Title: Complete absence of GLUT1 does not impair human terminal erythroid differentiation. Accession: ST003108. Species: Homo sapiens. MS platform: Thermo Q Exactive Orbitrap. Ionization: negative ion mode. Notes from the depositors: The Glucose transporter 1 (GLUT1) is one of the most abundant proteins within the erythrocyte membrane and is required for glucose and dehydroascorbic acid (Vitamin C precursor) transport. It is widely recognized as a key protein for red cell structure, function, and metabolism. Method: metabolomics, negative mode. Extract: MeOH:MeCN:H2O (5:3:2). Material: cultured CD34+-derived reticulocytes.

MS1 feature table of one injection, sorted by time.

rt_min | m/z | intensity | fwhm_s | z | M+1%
0.74 | 356.9401 | 7.1e3 | 7 | - | -
0.74 | 226.9101 | 6.9e3 | 7 | - | -
0.74 | 368.9401 | 6.4e3 | 8 | - | -
0.74 | 720.7587 | 5.8e3 | 5 | - | -
0.74 | 760.7524 | 5.8e3 | 2 | - | -
0.74 | 652.7712 | 5.4e3 | 4 | - | -
0.74 | 744.7777 | 4.2e3 | 3 | - | -
0.74 | 696.7165 | 4.1e3 | 3 | - | -
0.74 | 356.8380 | 3.8e3 | 4 | - | -
0.75 | 220.9649 | 5.0e4 | 8 | - | -
0.75 | 236.9390 | 3.6e4 | 9 | - | -
0.75 | 304.9267 | 3.3e4 | 7 | - | -
0.75 | 320.9006 | 2.8e4 | 7 | - | -
0.75 | 538.8210 | 2.4e4 | 6 | - | -
0.75 | 454.8598 | 2.2e4 | 7 | - | -
0.75 | 252.9131 | 1.8e4 | 9 | - | -
0.75 | 388.8882 | 1.7e4 | 6 | - | -
0.75 | 554.7945 | 1.5e4 | 6 | - | -
0.75 | 372.9140 | 1.2e4 | 8 | - | -
0.75 | 336.8746 | 1.2e4 | 7 | - | -
0.75 | 384.9146 | 9.5e3 | 10 | - | -
0.75 | 706.7442 | 8.8e3 | 4 | - | -
0.75 | 636.7976 | 7.1e3 | 6 | - | -
0.75 | 624.7797 | 6.9e3 | 5 | - | -
0.75 | 488.8230 | 6.2e3 | 5 | - | -
0.75 | 612.7545 | 6.1e3 | 5 | - | -
0.75 | 680.7428 | 6.0e3 | 4 | - | -
0.75 | 678.7487 | 4.1e3 | 3 | - | -
0.75 | 790.7056 | 3.3e3 | 3 | - | -
0.75 | 598.7767 | 3.0e3 | 4 | - | -
0.76 | 152.9769 | 2.8e4 | 11 | - | -
0.76 | 370.8984 | 2.4e4 | 8 | - | -
0.76 | 470.8335 | 1.9e4 | 8 | - | -
0.76 | 354.9245 | 1.5e4 | 7 | - | -
0.76 | 438.8856 | 1.2e4 | 7 | - | -
0.76 | 456.8754 | 1.2e4 | 6 | - | -
0.76 | 472.8492 | 1.1e4 | 6 | - | -
0.76 | 506.8729 | 1.0e4 | 5 | - | -
0.76 | 484.8495 | 8.8e3 | 9 | - | -
0.76 | 638.7555 | 8.4e3 | 6 | - | -
0.76 | 510.8259 | 7.6e3 | 5 | - | -
0.76 | 210.9360 | 7.4e3 | 10 | - | -
0.76 | 578.8139 | 7.1e3 | 6 | - | -
0.76 | 608.8053 | 7.0e3 | 6 | - | -
0.76 | 556.7926 | 6.7e3 | 5 | - | -
0.76 | 646.8012 | 6.6e3 | 4 | - | -
0.76 | 596.7808 | 6.4e3 | 5 | - | -
0.76 | 310.8719 | 6.3e3 | 6 | - | -
0.76 | 452.9016 | 5.8e3 | 7 | - | -
0.76 | 540.8181 | 5.0e3 | 7 | - | -
0.76 | 592.8303 | 5.0e3 | 6 | - | -
0.76 | 640.7548 | 5.0e3 | 4 | - | -
0.76 | 730.7618 | 4.7e3 | 3 | - | -
0.76 | 530.7890 | 4.1e3 | 7 | - | -
0.76 | 212.9330 | 3.8e3 | 3 | - | -
0.76 | 286.8740 | 3.7e3 | 9 | - | -
0.76 | 496.8455 | 3.1e3 | 4 | - | -
0.76 | 130.9624 | 3.0e3 | 6 | - | -
0.76 | 426.9957 | 2.9e3 | 5 | - | -
0.77 | 486.8073 | 1.2e4 | 6 | - | -
0.77 | 400.8884 | 8.0e3 | 10 | - | -
0.77 | 662.7764 | 6.6e3 | 5 | - | -
0.77 | 494.8521 | 6.5e3 | 6 | - | -
0.77 | 524.8432 | 6.5e3 | 5 | - | -
0.77 | 444.8308 | 6.2e3 | 7 | - | -
0.77 | 562.8396 | 5.5e3 | 5 | - | -
0.77 | 278.9238 | 5.5e3 | 7 | - | -
0.77 | 276.9081 | 5.2e3 | 7 | - | -
0.77 | 376.8430 | 5.1e3 | 7 | - | -
0.77 | 411.0220 | 4.5e3 | 7 | - | -
0.77 | 544.7664 | 4.3e3 | 6 | - | -
0.77 | 660.8175 | 4.1e3 | 5 | - | -
0.77 | 584.7843 | 4.0e3 | 5 | - | -
0.77 | 229.0227 | 3.9e3 | 3 | - | -
0.77 | 422.9119 | 3.6e3 | 5 | - | -
0.78 | 386.8725 | 2.3e4 | 7 | - | -
0.78 | 570.7676 | 8.2e3 | 5 | - | -
0.78 | 594.7883 | 6.1e3 | 7 | - | -
0.78 | 460.8049 | 5.9e3 | 5 | - | -
0.78 | 528.7924 | 5.7e3 | 7 | - | -
0.78 | 420.8361 | 5.4e3 | 6 | - | -
0.78 | 360.8693 | 4.6e3 | 8 | - | -
0.78 | 488.8056 | 4.5e3 | 5 | - | -
0.78 | 610.7619 | 4.0e3 | 6 | - | -
0.78 | 614.7514 | 3.9e3 | 5 | - | -
0.78 | 167.0426 | 3.7e3 | 13 | - | -
0.78 | 242.8842 | 3.2e3 | 7 | - | -
0.79 | 402.8463 | 1.3e4 | 8 | - | -
0.79 | 129.9743 | 9.5e3 | 15 | - | -
0.79 | 292.8819 | 8.3e3 | 9 | - | -
0.79 | 416.8622 | 5.4e3 | 9 | - | -
0.79 | 526.7996 | 5.1e3 | 6 | - | -
0.79 | 500.8234 | 5.1e3 | 8 | - | -
0.79 | 576.7980 | 4.9e3 | 6 | - | -
0.79 | 418.8203 | 4.2e3 | 7 | - | -
0.79 | 392.8178 | 3.1e3 | 7 | - | -
0.79 | 228.9074 | 2.9e3 | 5 | - | -
0.79 | 568.7854 | 2.7e3 | 3 | - | -
0.79 | 169.0859 | 2.7e3 | 7 | - | -
0.79 | 676.7336 | 2.6e3 | 5 | - | -
0.80 | 302.9111 | 3.3e4 | 10 | - | -
0.80 | 318.8850 | 3.1e4 | 9 | - | -
0.80 | 286.9374 | 1.8e4 | 10 | - | -
0.80 | 334.8591 | 1.4e4 | 10 | - | -
0.80 | 442.8388 | 7.3e3 | 8 | - | -
0.80 | 336.8570 | 3.8e3 | 9 | - | -
0.80 | 590.8133 | 2.7e3 | 7 | - | -
0.80 | 616.7911 | 2.3e3 | 5 | - | -
0.80 | 218.9492 | 4.0e4 | 12 | - | -
0.80 | 168.9509 | 1.2e4 | 10 | - | -
0.80 | 224.8945 | 1.2e4 | 10 | - | -
0.80 | 180.0655 | 9.8e3 | 4 | - | -
0.80 | 300.9527 | 6.6e3 | 10 | - | -
0.80 | 252.8957 | 5.1e3 | 7 | - | -
0.80 | 327.0607 | 5.0e3 | 12 | - | -
0.80 | 456.8563 | 4.9e3 | 9 | - | -
0.80 | 440.8809 | 4.6e3 | 7 | - | -
0.80 | 172.9847 | 4.3e3 | 9 | - | -
0.80 | 388.8691 | 4.1e3 | 8 | - | -
0.80 | 408.8752 | 4.0e3 | 7 | - | -
0.80 | 310.8535 | 3.5e3 | 9 | - | -
0.80 | 350.8328 | 3.4e3 | 7 | - | -
0.80 | 404.8437 | 3.1e3 | 6 | - | -
0.80 | 248.0537 | 2.8e3 | 2 | - | -
0.80 | 380.8811 | 2.7e3 | 11 | - | -
0.80 | 214.0480 | 2.6e3 | 5 | - | -
0.80 | 416.8363 | 2.4e3 | 3 | - | -
0.81 | 234.9234 | 5.4e4 | 14 | - | -
0.81 | 130.0859 | 3.0e4 | 5 | - | -
0.81 | 259.0731 | 1.6e4 | 15 | - | -
0.81 | 316.9269 | 1.1e4 | 10 | - | -
0.81 | 198.0739 | 9.2e3 | 3 | - | -
0.81 | 358.8775 | 8.2e3 | 8 | - | -
0.81 | 426.8647 | 7.4e3 | 8 | - | -
0.81 | 342.9035 | 7.3e3 | 8 | - | -
0.81 | 308.8559 | 6.2e3 | 10 | - | -
0.81 | 374.8514 | 5.9e3 | 10 | - | -
0.81 | 458.8127 | 5.5e3 | 4 | - | -
0.81 | 320.8824 | 5.2e3 | 9 | - | -
0.81 | 424.8493 | 4.7e3 | 9 | - | -
0.81 | 410.8910 | 4.5e3 | 7 | - | -
0.81 | 264.8873 | 4.2e3 | 13 | - | -
0.81 | 236.9217 | 3.8e3 | 8 | - | -
0.81 | 226.8917 | 3.7e3 | 11 | - | -
0.81 | 508.8101 | 3.6e3 | 7 | - | -
0.81 | 272.9579 | 3.3e3 | 19 | - | -
0.81 | 186.9381 | 2.8e3 | 13 | - | -
0.81 | 514.8138 | 2.7e3 | 6 | - | -
0.81 | 527.9699 | 2.6e3 | 7 | - | -
0.81 | 332.8748 | 2.6e3 | 8 | - | -
0.81 | 248.9132 | 2.5e3 | 9 | - | -
0.82 | 208.9204 | 7.1e3 | 11 | - | -
0.82 | 264.9133 | 6.0e3 | 17 | - | -
0.82 | 372.8937 | 4.2e3 | 11 | - | -
0.82 | 311.0239 | 3.8e3 | 13 | - | -
0.82 | 145.9485 | 3.4e3 | 11 | - | -
0.82 | 294.8788 | 3.4e3 | 10 | - | -
0.82 | 171.0053 | 3.3e3 | 7 | - | -
0.82 | 146.9817 | 3.1e3 | 6 | - | -
0.82 | 306.8978 | 3.1e3 | 7 | - | -
0.82 | 184.9250 | 2.8e3 | 13 | - | -
0.82 | 322.8717 | 2.2e3 | 12 | - | -
0.83 | 274.9163 | 1.5e4 | 12 | - | -
0.83 | 144.9532 | 1.1e4 | 15 | - | -
0.83 | 232.9651 | 8.2e3 | 19 | - | -
0.83 | 340.8877 | 6.0e3 | 12 | - | -
0.83 | 240.8687 | 5.7e3 | 14 | - | -
0.83 | 348.8747 | 5.0e3 | 7 | - | -
0.83 | 326.9297 | 4.5e3 | 9 | - | -
0.83 | 324.8300 | 3.5e3 | 7 | - | -
0.83 | 116.0338 | 2.7e3 | 6 | - | -
0.83 | 324.9141 | 2.7e3 | 10 | - | -
0.83 | 560.8239 | 2.6e3 | 7 | - | -
0.83 | 548.8031 | 2.4e3 | 6 | - | -
0.83 | 464.8415 | 2.1e3 | 5 | - | -
0.83 | 538.8002 | 1.9e3 | 4 | - | -
0.84 | 206.9281 | 2.3e4 | 19 | - | -
0.84 | 290.8902 | 1.7e4 | 12 | - | -
0.84 | 332.9009 | 1.1e4 | 12 | - | -
0.84 | 306.8641 | 1.0e4 | 11 | - | -
0.84 | 258.9421 | 8.5e3 | 11 | - | -
0.84 | 266.8716 | 7.1e3 | 13 | - | -
0.84 | 166.9353 | 5.8e3 | 24 | - | -
0.84 | 440.8230 | 5.8e3 | 7 | - | -
0.84 | 304.9059 | 4.9e3 | 11 | - | -
0.84 | 367.1049 | 4.1e3 | 7 | - | -
0.84 | 396.8544 | 3.6e3 | 10 | - | -
0.84 | 480.8155 | 3.0e3 | 8 | - | -
0.84 | 456.7970 | 2.5e3 | 6 | - | -
0.84 | 216.0355 | 2.4e3 | 4 | - | -
0.84 | 200.8889 | 2.4e3 | 3 | - | -
0.84 | 166.0498 | 2.3e3 | 8 | - | -
0.84 | 154.9270 | 2.0e3 | 6 | - | -
0.84 | 326.8275 | 1.9e3 | 4 | - | -
0.84 | 381.0114 | 1.8e3 | 5 | - | -
0.85 | 250.8974 | 2.9e4 | 13 | - | -
0.85 | 100.9631 | 2.0e4 | 19 | - | -
0.85 | 190.9540 | 1.7e4 | 26 | - | -
0.85 | 248.9391 | 1.2e4 | 21 | - | -
0.85 | 264.9518 | 1.1e4 | 43 | - | -
0.85 | 275.0472 | 1.0e4 | 14 | - | -
0.85 | 128.9791 | 6.8e3 | 13 | - | -
0.85 | 108.9004 | 5.2e3 | 15 | - | -
0.85 | 346.8330 | 2.7e3 | 10 | - | -
0.85 | 125.0342 | 2.3e3 | 16 | - | -
0.85 | 199.1331 | 2.0e3 | 4 | - | -
0.86 | 84.9891 | 5.8e4 | 21 | - | -
0.86 | 222.9023 | 1.3e4 | 18 | - | -
0.86 | 288.8745 | 1.0e4 | 21 | - | -
0.86 | 343.0346 | 4.7e3 | 11 | - | -
0.86 | 210.9174 | 3.5e3 | 9 | - | -
0.86 | 348.8487 | 3.0e3 | 9 | - | -
0.86 | 110.8975 | 2.9e3 | 15 | - | -
0.86 | 454.8388 | 2.8e3 | 9 | - | -
0.86 | 76.9573 | 2.4e3 | 15 | - | -
0.86 | 432.8355 | 2.3e3 | 6 | - | -
0.86 | 372.8358 | 7.0e3 | 9 | - | -
0.86 | 74.9603 | 5.9e3 | 23 | - | -
0.86 | 280.8613 | 4.2e3 | 14 | - | -
0.86 | 438.8650 | 2.6e3 | 9 | - | -
0.86 | 152.9380 | 2.2e3 | 4 | - | -
0.86 | 362.8650 | 1.9e3 | 5 | - | -
0.86 | 290.8725 | 1.8e3 | 19 | - | -
0.86 | 383.0271 | 1.6e3 | 4 | - | -
0.87 | 356.8620 | 9.1e3 | 11 | - | -
0.87 | 312.8932 | 3.9e3 | 16 | - | -
0.87 | 356.9194 | 3.6e3 | 9 | - | -
0.87 | 412.8283 | 3.0e3 | 14 | - | -
0.87 | 242.8659 | 2.8e3 | 13 | - | -
0.87 | 318.8381 | 2.7e3 | 17 | - | -
0.87 | 330.9424 | 2.3e3 | 11 | - | -
0.87 | 292.8891 | 2.3e3 | 5 | - | -
0.87 | 640.1274 | 2.0e3 | 4 | - | -
0.87 | 510.8071 | 1.9e3 | 3 | - | -
0.87 | 182.9222 | 1.8e3 | 3 | - | -
0.87 | 564.7775 | 1.4e3 | 3 | - | -
0.88 | 304.8484 | 6.3e3 | 21 | - | -
0.88 | 123.9792 | 4.3e3 | 19 | - | -
0.88 | 158.9689 | 3.3e3 | 11 | - | -
0.88 | 238.8762 | 2.7e3 | 16 | - | -
0.88 | 597.0986 | 2.0e3 | 6 | - | -
0.88 | 400.7841 | 1.6e3 | 9 | - | -
0.88 | 127.0386 | 1.6e3 | 4 | - | -
0.89 | 328.8671 | 5.3e3 | 16 | - | -
0.89 | 296.8352 | 2.2e3 | 12 | - | -
0.89 | 543.9441 | 1.7e3 | 7 | - | -
0.90 | 394.8383 | 2.6e3 | 17 | - | -
0.91 | 196.8992 | 5.4e3 | 20 | - | -
0.91 | 132.9450 | 5.1e3 | 21 | - | -
0.91 | 134.9243 | 3.6e3 | 18 | - | -
0.91 | 386.8515 | 2.8e3 | 7 | - | -
0.91 | 182.9093 | 2.4e3 | 16 | - | -
0.91 | 130.0495 | 1.7e3 | 5 | - | -
0.92 | 115.9192 | 1.9e4 | 9 | - | -
0.92 | 272.9006 | 9.4e3 | 26 | - | -
0.92 | 288.9318 | 5.6e3 | 15 | - | -
0.92 | 410.8125 | 2.8e3 | 16 | - | -
0.92 | 334.8121 | 2.0e3 | 9 | - | -
0.92 | 448.7889 | 1.9e3 | 11 | - | -
0.92 | 254.8843 | 1.8e3 | 4 | - | -
0.92 | 118.9502 | 3.0e3 | 17 | - | -
0.92 | 138.9401 | 2.9e3 | 14 | - | -
0.92 | 72.9681 | 2.2e3 | 28 | - | -
0.92 | 358.8580 | 2.0e3 | 8 | - | -
0.92 | 171.0652 | 1.5e3 | 8 | - | -
0.93 | 160.9482 | 6.5e3 | 16 | - | -
0.93 | 370.8775 | 4.3e3 | 13 | - | -
0.93 | 90.9342 | 4.1e3 | 9 | - | -
0.93 | 191.0187 | 3.3e3 | 17 | - | -
0.93 | 294.8195 | 3.1e3 | 10 | - | -
0.93 | 382.8178 | 2.9e3 | 11 | - | -
0.93 | 240.0636 | 2.8e3 | 6 | - | -
0.93 | 242.9431 | 2.7e3 | 13 | - | -
0.93 | 156.0654 | 2.7e3 | 11 | - | -
0.93 | 342.8252 | 2.6e3 | 25 | - | -
0.93 | 166.9740 | 2.5e3 | 36 | - | -
0.93 | 366.8438 | 2.4e3 | 31 | - | -
0.93 | 222.9362 | 2.0e3 | 30 | - | -
0.93 | 170.0448 | 1.5e3 | 6 | - | -
0.94 | 354.9037 | 2.3e3 | 14 | - | -
0.95 | 150.9613 | 2.8e3 | 15 | - | -
0.95 | 308.9154 | 1.6e3 | 3 | - | -
0.96 | 189.0159 | 4.8e3 | 13 | - | -
0.96 | 219.0769 | 3.0e3 | 7 | - | -
0.96 | 731.1761 | 2.0e3 | 12 | - | -
0.96 | 302.0515 | 1.9e3 | 6 | - | -
0.96 | 398.7915 | 1.9e3 | 5 | - | -
0.96 | 671.0996 | 1.7e3 | 2 | - | -
0.96 | 141.0180 | 1.4e3 | 8 | - | -
0.97 | 344.8409 | 4.3e3 | 15 | - | -
0.97 | 129.0155 | 2.8e3 | 20 | - | -
0.97 | 424.8279 | 2.6e3 | 6 | - | -
0.97 | 204.9901 | 2.0e3 | 5 | - | -
0.97 | 163.0389 | 1.6e3 | 25 | - | -
0.97 | 390.8255 | 1.6e3 | 4 | - | -
0.97 | 432.8148 | 1.4e3 | 6 | - | -
0.97 | 278.9290 | 1.3e3 | 9 | - | -
0.97 | 747.1363 | 1.3e3 | 5 | - | -
0.97 | 683.1718 | 2.4e3 | 12 | - | -
0.97 | 318.8642 | 2.2e3 | 4 | - | -
0.97 | 280.8429 | 2.2e3 | 15 | - | -
0.97 | 463.1132 | 2.0e3 | 11 | - | -
0.97 | 306.8465 | 1.7e3 | 5 | - | -
0.98 | 117.9272 | 2.1e4 | 12 | - | -
0.98 | 146.9599 | 1.6e4 | 8 | - | -
0.98 | 99.9242 | 6.6e3 | 22 | - | -
0.98 | 106.0395 | 6.3e3 | 6 | - | -
0.98 | 187.0966 | 3.8e3 | 8 | - | -
0.98 | 92.0238 | 3.7e3 | 3 | - | -
0.98 | 114.0182 | 3.1e3 | 25 | - | -
0.98 | 125.0230 | 2.5e3 | 21 | - | -
0.98 | 231.0213 | 2.4e3 | 5 | - | -
0.98 | 116.9194 | 2.4e3 | 9 | - | -
0.98 | 213.1489 | 2.3e3 | 10 | - | -
0.98 | 99.0184 | 2.3e3 | 24 | - | -
0.98 | 113.0341 | 2.1e3 | 6 | - | -
0.98 | 326.9087 | 2.0e3 | 32 | - | -
0.98 | 162.9387 | 2.0e3 | 11 | - | -
0.98 | 96.0075 | 1.9e3 | 7 | - | -
0.98 | 171.0264 | 1.8e3 | 19 | - | -
0.98 | 200.8890 | 1.7e3 | 6 | - | -
0.99 | 326.8515 | 3.9e3 | 23 | - | -
0.99 | 342.8827 | 2.7e3 | 21 | - | -
0.99 | 254.8744 | 2.1e3 | 8 | - | -
0.99 | 216.0171 | 1.8e3 | 5 | - | -
0.99 | 377.0040 | 1.4e3 | 4 | - | -
1.00 | 198.9702 | 1.8e3 | 17 | - | -
1.01 | 145.0857 | 6.7e3 | 35 | - | -
1.01 | 178.9410 | 4.8e3 | 35 | - | -
1.01 | 134.9717 | 3.3e3 | 12 | - | -
1.01 | 256.9589 | 2.6e3 | 21 | - | -
1.01 | 277.1806 | 2.0e3 | 8 | - | -
1.01 | 278.9030 | 1.9e3 | 5 | - | -
1.01 | 276.8224 | 1.7e3 | 26 | - | -
1.01 | 213.0549 | 1.6e3 | 4 | - | -
1.02 | 392.1497 | 2.8e3 | 6 | - | -
1.02 | 190.0361 | 1.8e3 | 7 | - | -
1.03 | 346.8330 | 1.8e3 | 11 | - | -
1.03 | 78.9574 | 1.2e4 | 11 | - | -
1.03 | 278.8455 | 3.6e3 | 23 | - | -
1.03 | 144.0734 | 1.6e3 | 8 | - | -
1.03 | 189.0065 | 1.4e3 | 3 | - | -
1.04 | 130.9822 | 1.2e4 | 9 | - | -
1.04 | 505.9880 | 6.9e3 | 43 | - | -
1.04 | 164.9261 | 2.5e3 | 14 | - | -
1.04 | 262.9548 | 2.4e3 | 19 | - | -
1.04 | 224.9001 | 2.1e3 | 17 | - | -
1.04 | 135.9195 | 1.9e3 | 16 | - | -
1.04 | 208.9261 | 1.6e3 | 12 | - | -
1.05 | 162.9669 | 1.4e4 | 17 | - | -
1.05 | 220.8866 | 1.3e4 | 25 | - | -
1.05 | 204.9125 | 1.1e4 | 39 | - | -
1.05 | 260.8794 | 8.3e3 | 29 | - | -
1.05 | 244.9054 | 8.2e3 | 42 | - | -
1.05 | 236.8607 | 4.9e3 | 22 | - | -
1.05 | 198.0400 | 4.1e3 | 4 | - | -
1.05 | 222.8712 | 4.0e3 | 45 | - | -
1.05 | 188.9385 | 4.0e3 | 22 | - | -
1.05 | 302.8901 | 3.8e3 | 17 | - | -
1.05 | 226.9654 | 3.7e3 | 17 | - | -
1.05 | 200.9231 | 3.4e3 | 19 | - | -
1.05 | 198.8964 | 2.8e3 | 23 | - | -
1.05 | 214.9480 | 2.7e3 | 15 | - | -
1.05 | 146.9818 | 2.4e3 | 9 | - | -
1.05 | 230.9471 | 1.8e3 | 3 | - | -
1.05 | 184.0475 | 1.8e3 | 7 | - | -
1.05 | 123.0550 | 1.6e3 | 6 | - | -
1.05 | 346.9165 | 1.6e3 | 4 | - | -
1.05 | 201.1124 | 1.5e3 | 7 | - | -
1.05 | 184.9492 | 1.5e3 | 5 | - | -
1.05 | 241.0624 | 1.5e3 | 12 | - | -
1.05 | 199.0062 | 1.5e3 | 3 | - | -
1.05 | 85.0027 | 1.4e3 | 10 | - | -
1.06 | 117.9272 | 2.1e4 | 7 | - | -
1.06 | 116.9581 | 8.3e3 | 24 | - | -
1.06 | 276.8534 | 2.9e3 | 24 | - | -
1.06 | 508.1217 | 2.0e3 | 25 | - | -
1.06 | 190.8874 | 1.6e3 | 4 | - | -
1.06 | 136.9310 | 1.5e3 | 4 | - | -
1.06 | 214.8656 | 1.5e3 | 10 | - | -
1.07 | 118.9254 | 4.2e3 | 14 | - | -
1.07 | 302.8643 | 2.0e3 | 16 | - | -
1.07 | 200.8889 | 2.0e3 | 3 | - | -
1.08 | 178.9329 | 7.9e3 | 39 | - | -
1.08 | 220.9440 | 6.0e3 | 37 | - | -
1.08 | 262.8716 | 3.2e3 | 35 | - | -
1.08 | 543.9440 | 1.6e3 | 7 | - | -
1.08 | 306.8976 | 1.5e3 | 5 | - | -
1.08 | 134.9421 | 1.4e3 | 5 | - | -
1.09 | 225.0246 | 5.8e3 | 13 | - | -
1.09 | 184.9150 | 2.9e3 | 6 | - | -
1.09 | 194.8760 | 2.6e3 | 16 | - | -
1.09 | 74.9892 | 1.7e3 | 9 | - | -
1.09 | 162.9669 | 1.2e4 | 3 | - | -
1.09 | 177.9849 | 3.1e3 | 15 | - | -
1.09 | 228.9638 | 2.2e3 | 24 | - | -
1.09 | 378.8650 | 1.6e3 | 3 | - | -
1.10 | 122.9661 | 2.7e3 | 29 | - | -
1.11 | 134.9716 | 5.5e3 | 7 | - | -
1.11 | 296.9191 | 1.8e3 | 10 | - | -
